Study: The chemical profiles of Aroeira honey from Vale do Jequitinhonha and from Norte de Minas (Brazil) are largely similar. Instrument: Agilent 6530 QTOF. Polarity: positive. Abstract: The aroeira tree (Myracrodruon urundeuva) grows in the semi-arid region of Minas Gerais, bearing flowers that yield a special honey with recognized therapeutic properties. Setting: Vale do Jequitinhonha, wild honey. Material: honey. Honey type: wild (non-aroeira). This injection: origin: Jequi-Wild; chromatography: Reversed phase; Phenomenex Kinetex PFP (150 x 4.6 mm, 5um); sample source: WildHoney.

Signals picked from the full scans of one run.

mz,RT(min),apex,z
379.104,2.49,4.3e3,-
757.241,2.49,4.2e3,-
125.023,2.49,4.1e3,-
264.108,2.50,9.5e4,1
109.029,2.50,4.8e4,1
271.082,2.50,2.9e4,-
415.124,2.50,2.1e4,1
577.177,2.50,1.8e4,1
144.066,2.50,1.4e4,-
360.152,2.50,1.4e4,1
451.145,2.50,1.3e4,1
595.187,2.50,1.2e4,1
111.044,2.50,1.1e4,1
139.039,2.50,7.0e3,-
207.065,2.50,6.6e3,-
163.060,2.50,6.5e3,-
169.050,2.50,5.3e3,-
416.126,2.50,4.5e3,1
189.054,2.50,4.3e3,-
471.183,2.52,6.3e3,1
204.087,2.52,6.1e3,-
186.076,2.52,5.2e3,-
687.178,2.52,4.2e3,1
707.221,2.52,9.6e3,1
276.109,2.52,7.6e3,-
128.071,2.53,6.0e4,1
671.201,2.53,4.2e4,1
116.107,2.53,2.0e4,1
146.082,2.54,5.7e5,1
158.118,2.54,3.2e4,1
162.113,2.54,1.9e4,1
101.079,2.54,1.5e4,1
144.102,2.54,1.3e4,-
833.254,2.54,1.2e4,1
995.306,2.54,6.2e3,1
202.071,2.56,5.1e3,-
365.108,2.57,1.1e6,1
381.081,2.57,1.1e5,1
292.087,2.57,3.5e4,1
328.107,2.57,2.9e4,1
210.077,2.57,7.5e3,-
274.076,2.57,6.0e3,-
166.054,2.57,5.7e3,-
709.199,2.57,4.1e3,-
244.064,2.57,2.0e4,-
310.097,2.57,1.7e4,1
614.180,2.57,6.8e3,2
180.086,2.57,4.5e3,-
228.087,2.57,4.3e3,-
258.111,2.58,4.2e4,-
129.067,2.58,8.6e3,-
354.109,2.58,7.2e3,2
370.085,2.58,6.4e3,2
298.114,2.58,5.6e3,-
160.097,2.59,1.0e5,1
114.092,2.59,1.2e4,-
695.208,2.59,8.3e3,2
280.102,2.59,7.0e3,-
142.087,2.59,6.2e3,-
938.287,2.59,4.6e3,2
443.124,2.60,3.4e4,-
851.264,2.60,1.1e4,1
451.111,2.60,5.2e3,2
691.206,2.60,4.3e3,1
516.162,2.61,4.5e3,2
768.244,2.61,4.1e3,2
118.087,2.62,7.4e5,1
1028.318,2.62,1.2e4,2
235.165,2.62,8.4e3,-
784.221,2.62,7.9e3,2
532.137,2.62,5.8e3,2
620.240,2.63,1.4e5,1
776.234,2.63,2.3e4,2
458.187,2.63,2.1e4,1
444.127,2.63,5.6e3,-
1063.265,2.63,4.2e3,1
527.159,2.63,4.5e5,1
116.071,2.63,2.5e5,1
524.150,2.63,3.1e4,2
140.068,2.63,3.0e4,1
543.133,2.63,2.5e4,1
782.291,2.63,7.5e3,1
482.185,2.64,1.6e4,1
525.150,2.64,6.6e3,2
435.135,2.64,5.3e3,-
277.090,2.65,1.2e4,-
291.040,2.66,4.1e3,-
258.104,2.67,3.3e4,-
248.113,2.67,7.5e3,-
439.144,2.67,5.9e3,-
259.103,2.67,5.3e3,-
739.165,2.67,5.2e3,-
280.097,2.67,5.1e3,-
349.072,2.67,4.9e3,-
296.132,2.67,4.6e3,-
124.076,2.67,4.5e3,-
443.626,2.68,1.3e4,-
288.108,2.68,8.5e3,-
335.095,2.68,7.7e3,-
397.043,2.68,4.9e3,1
547.145,2.68,4.2e3,-
349.117,2.68,1.6e4,-
174.113,2.68,1.3e4,-
378.176,2.68,1.3e4,-
409.131,2.68,6.3e3,-
396.187,2.68,6.1e3,-
689.211,2.69,1.0e5,1
205.082,2.69,2.3e4,1
143.082,2.69,1.8e4,-
360.164,2.69,1.7e4,1
605.175,2.69,1.5e4,2
353.092,2.69,1.4e4,-
306.155,2.69,1.1e4,1
168.066,2.69,9.3e3,-
187.071,2.69,9.2e3,-
468.172,2.69,6.8e3,-
277.001,2.69,6.8e3,1
686.203,2.69,4.3e3,2
260.114,2.70,5.3e5,1
278.124,2.70,1.5e5,1
272.066,2.70,2.8e4,2
128.071,2.70,2.4e4,1
144.102,2.70,1.8e4,-
559.096,2.70,1.3e4,1
214.108,2.70,1.2e4,1
190.108,2.70,8.7e3,-
857.261,2.70,8.5e3,2
705.184,2.70,5.4e3,1
721.148,2.70,4.9e3,1
138.055,2.71,4.1e5,1
242.103,2.71,2.2e4,1
232.119,2.71,1.9e4,1
146.117,2.71,4.3e3,-
162.113,2.72,1.5e5,1
160.037,2.72,1.1e4,-
263.061,2.72,5.6e3,-
353.595,2.72,4.3e3,-
361.090,2.72,4.3e3,-
130.086,2.73,1.2e5,1
158.997,2.73,5.7e3,-
174.969,2.73,4.7e3,-
191.039,2.73,1.6e4,2
300.106,2.73,1.4e4,1
707.221,2.73,8.2e3,1
182.034,2.73,7.9e3,2
216.980,2.73,4.6e3,-
259.039,2.73,4.4e3,-
200.045,2.74,8.5e3,2
155.021,2.74,4.6e3,-
110.976,2.75,1.1e4,-
170.997,2.75,7.7e3,-
169.008,2.75,4.0e3,-
143.019,2.76,4.9e3,-
385.092,2.76,4.8e3,-
201.007,2.76,4.5e3,-
186.969,2.77,7.2e3,-
114.948,2.78,4.4e3,-
286.093,2.79,1.0e4,-
296.076,2.80,1.3e4,1
139.039,2.80,8.4e3,-
185.038,2.80,5.0e3,-
112.051,2.81,1.1e4,-
292.140,2.82,1.5e4,-
189.007,2.82,8.7e3,-
206.045,2.82,8.6e3,2
185.040,2.82,4.6e3,-
287.074,2.82,4.6e3,-
415.101,2.82,4.1e3,-
233.064,2.83,8.7e4,1
111.044,2.83,2.0e4,-
230.055,2.83,1.0e4,2
125.021,2.83,8.1e3,-
198.112,2.83,7.2e3,-
445.110,2.83,5.2e3,1
307.060,2.83,4.2e3,-
215.050,2.84,7.9e3,-
295.064,2.84,4.3e3,-
157.008,2.85,7.2e3,-
395.116,2.86,6.1e4,1
319.064,2.87,1.6e4,1
440.176,2.87,1.2e4,1
379.177,2.87,5.0e3,1
133.050,2.87,4.6e3,-
541.174,2.88,9.3e3,1
363.090,2.89,3.6e4,1
280.063,2.90,4.1e3,2
108.045,2.91,6.1e4,1
236.149,2.91,1.5e4,1
313.101,2.93,4.9e3,-
347.095,2.94,7.2e4,1
291.106,2.94,4.9e3,-
144.102,2.95,5.9e4,1
276.077,2.95,4.3e3,-
379.121,2.95,7.5e4,1
305.134,2.95,1.1e4,-
381.133,2.95,4.2e3,-
126.055,2.97,8.7e3,-
126.092,2.98,5.8e3,-
327.116,2.98,5.7e3,-
217.069,3.00,1.1e4,-
349.110,3.00,9.9e3,1
317.085,3.01,6.0e3,1
298.115,3.02,6.3e3,-
305.085,3.03,7.3e3,1
292.142,3.03,6.6e3,-
321.116,3.03,5.3e3,1
106.065,3.04,6.2e3,-
146.091,3.06,6.1e3,-
922.009,3.06,7.6e3,1
261.096,3.07,4.8e3,-
124.040,3.08,5.9e3,-
130.087,3.10,4.9e4,1
407.117,3.11,4.6e3,-
136.062,3.11,8.8e4,1
314.085,3.11,1.7e4,1
119.035,3.11,1.1e4,-
130.050,3.11,1.1e4,-
172.061,3.11,7.7e3,1
302.122,3.13,1.8e4,1
245.064,3.13,4.7e3,-
234.134,3.14,9.4e3,-
262.129,3.15,2.6e5,1
280.140,3.15,4.3e4,1
275.074,3.15,3.8e4,-
216.123,3.15,2.6e4,-
244.118,3.15,1.8e4,1
123.055,3.17,1.6e4,-
124.039,3.20,1.5e4,1
292.150,3.24,8.1e3,1
219.019,3.25,4.2e3,-
174.113,3.27,5.7e3,-
128.987,3.27,4.4e3,-
144.102,3.27,6.7e4,1
259.080,3.33,7.2e3,-
146.118,3.35,2.3e4,1
245.064,3.35,1.4e4,1
217.068,3.35,7.9e3,-
128.071,3.37,1.0e4,-
377.071,3.37,7.8e3,-
424.182,3.37,6.1e3,1
344.135,3.37,5.0e3,-
124.039,3.38,2.3e4,-
218.139,3.38,1.7e4,1
292.150,3.38,1.6e4,1
360.166,3.38,1.5e4,1
437.128,3.38,1.4e4,1
442.192,3.38,1.4e4,1
294.102,3.38,1.2e4,1
342.155,3.38,1.1e4,1
491.139,3.38,9.1e3,-
182.081,3.38,8.5e3,-
114.091,3.38,7.1e3,-
109.029,3.38,7.0e3,-
407.116,3.38,6.4e3,1
331.100,3.38,5.7e3,-
436.191,3.38,5.6e3,1
348.099,3.38,5.2e3,-
160.097,3.38,5.0e3,-
540.229,3.38,4.6e3,1
689.212,3.38,4.4e3,-
363.089,3.38,4.3e3,-
472.144,3.38,4.2e3,-
314.086,3.38,3.0e5,1
238.072,3.38,1.1e5,1
130.050,3.38,7.3e4,1
256.082,3.38,7.1e4,1
303.070,3.38,5.8e4,1
274.093,3.38,5.4e4,-
226.072,3.38,2.9e4,1
476.138,3.38,2.4e4,1
296.075,3.38,1.8e4,1
192.066,3.38,1.5e4,-
114.055,3.38,1.4e4,-
378.177,3.38,1.2e4,1
142.050,3.38,1.2e4,-
621.146,3.38,1.1e4,1
465.121,3.38,1.1e4,1
110.061,3.38,8.6e3,-
158.118,3.38,8.2e3,-
311.077,3.38,7.8e3,-
330.056,3.38,6.9e3,1
210.076,3.38,6.5e3,-
436.146,3.38,6.3e3,-
154.051,3.38,5.3e3,-
610.130,3.38,5.2e3,1
164.071,3.38,5.2e3,-
637.119,3.38,4.9e3,-
330.156,3.39,7.5e3,-
312.130,3.40,9.9e3,1
361.111,3.40,7.7e3,1
244.118,3.41,2.3e4,1
329.085,3.42,4.6e4,1
345.059,3.44,5.6e3,-
203.053,3.47,1.6e4,-
327.069,3.48,4.4e3,1
106.065,3.56,6.0e3,-
922.010,3.57,1.6e4,1
413.267,3.68,7.2e3,-
256.082,3.69,6.9e3,-
315.089,3.69,5.0e3,-
106.066,3.73,4.3e3,-
244.119,3.85,6.4e3,1
113.035,3.92,4.8e3,-
130.050,3.93,1.9e4,1
275.111,3.93,1.2e4,1
137.046,3.99,6.7e3,1
106.066,4.06,5.0e3,-
116.977,4.07,4.9e3,-
113.035,4.16,5.9e3,-
275.111,4.19,9.0e3,1
156.981,4.20,7.6e3,-
110.976,4.20,6.4e3,-
268.105,4.31,2.3e4,1
136.062,4.33,3.8e4,1
149.024,4.41,6.9e4,1
301.142,4.41,3.7e4,1
922.010,4.42,2.7e4,1
106.066,4.42,5.6e3,-
106.065,4.55,6.0e3,-
136.062,4.66,5.3e4,1
268.105,4.66,3.0e4,1
106.066,4.71,5.1e3,-
345.138,4.76,5.5e3,1
326.124,4.78,7.4e4,-
344.135,4.79,2.9e4,-
327.128,4.80,1.4e4,1
106.066,4.87,5.4e3,-
132.102,4.92,6.4e3,-
329.085,4.96,9.2e3,1
366.117,4.97,4.8e3,1
147.045,4.99,1.1e4,1
182.082,4.99,5.5e3,1
136.076,5.00,8.0e4,1
123.045,5.00,4.7e4,1
165.055,5.00,2.1e4,-
119.050,5.00,1.9e4,1
121.064,5.01,6.1e3,-
248.150,5.10,6.0e3,-
276.145,5.11,1.7e5,1
230.140,5.12,1.2e4,-
316.138,5.14,5.4e3,1
294.156,5.15,3.9e4,1
258.134,5.15,1.3e4,1
275.111,5.16,7.5e3,-
506.188,5.22,4.8e3,-
330.156,5.38,4.4e3,-
331.101,5.49,4.6e3,1
312.145,5.50,1.8e4,1
456.208,5.51,8.0e3,1
383.146,5.54,1.0e5,1
152.057,5.54,1.3e4,1
137.046,5.54,9.8e3,-
263.104,5.54,7.6e3,-
405.127,5.54,6.9e3,1
365.134,5.54,6.3e3,-
221.093,5.55,7.0e3,1
203.081,5.55,5.9e3,1
144.066,5.61,7.2e3,1
275.111,5.65,1.4e4,1
232.151,5.68,5.6e3,-
174.055,5.72,7.3e3,1
430.157,5.73,4.3e3,-
270.134,5.78,7.3e3,1
250.166,5.79,8.1e3,-
232.154,5.80,2.1e4,1
365.135,5.80,6.8e3,1
118.920,5.91,5.6e3,-
224.129,5.96,7.7e3,1
313.090,6.01,8.3e3,1
511.192,6.08,6.5e3,1
311.074,6.18,1.2e4,1
121.051,6.19,9.2e3,-
292.118,6.24,6.0e3,1
160.076,6.30,6.9e3,-
127.039,6.36,4.7e3,1
409.196,6.36,4.3e3,1
174.149,6.37,3.1e4,1
311.075,6.37,3.0e4,1
240.123,6.43,6.3e3,-
282.134,6.52,1.0e4,-
328.140,6.53,1.6e5,-
330.145,6.53,4.4e3,-
310.130,6.54,6.6e5,1
132.081,6.54,6.9e3,1
161.068,6.54,5.1e3,1
292.119,6.55,3.6e4,1
264.124,6.55,2.5e4,-
178.087,6.55,7.1e3,1
329.143,6.56,2.5e4,-
109.029,6.57,4.8e4,1
127.039,6.57,8.6e3,1
164.986,6.57,6.4e3,-
265.127,6.57,4.5e3,-
472.182,6.61,1.2e4,1
473.127,6.61,5.5e3,1
331.101,6.61,4.4e3,-
490.192,6.62,3.6e4,1
366.095,6.62,8.2e3,1
120.083,6.62,1.2e6,1
103.055,6.62,2.1e5,1
